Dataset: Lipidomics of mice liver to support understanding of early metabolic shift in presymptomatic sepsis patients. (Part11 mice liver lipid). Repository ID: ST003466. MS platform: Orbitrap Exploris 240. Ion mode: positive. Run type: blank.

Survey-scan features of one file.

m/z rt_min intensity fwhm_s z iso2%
362.759 0.56 2.6e5 3 2 -
441.332 0.56 2.3e5 3 - -
265.196 0.56 1.1e5 4 - -
246.206 0.57 3.0e5 2 - -
288.922 0.57 2.9e5 6 - -
476.307 0.57 2.7e5 4 - -
239.248 0.57 2.7e5 3 - -
520.333 0.57 2.1e5 4 - -
608.385 0.57 1.9e5 3 - -
225.233 0.57 1.8e5 3 - -
564.359 0.57 1.7e5 3 - -
585.375 0.57 1.5e5 3 - -
652.411 0.57 1.2e5 3 - -
229.227 0.57 1.2e5 3 - -
696.439 0.57 6.9e4 3 - -
432.281 0.58 3.0e5 3 1 -
344.228 0.58 2.2e5 3 - -
327.202 0.58 2.0e5 3 - -
239.212 0.58 1.8e5 3 - -
360.238 0.58 1.7e5 3 - -
225.196 0.58 1.4e5 3 - -
261.131 0.58 1.3e5 2 - -
346.222 0.58 1.3e5 3 - -
246.187 0.58 1.2e5 4 - -
269.222 0.58 9.9e4 3 - -
278.893 0.58 9.3e4 5 - -
486.867 0.58 8.4e4 5 - -
227.450 0.58 7.8e4 3 - -
322.211 0.58 5.4e4 4 - -
278.186 0.59 2.4e5 3 - -
253.227 0.59 2.4e5 3 - -
418.880 0.59 1.5e5 9 - -
255.207 0.59 8.3e4 4 - -
356.849 0.59 6.9e4 9 - -
284.207 0.59 6.8e4 3 - -
305.303 0.59 5.9e4 7 - -
460.254 0.60 1.9e5 3 - -
555.364 0.60 1.8e5 3 - -
567.364 0.60 1.5e5 2 - -
613.406 0.60 7.0e4 3 - -
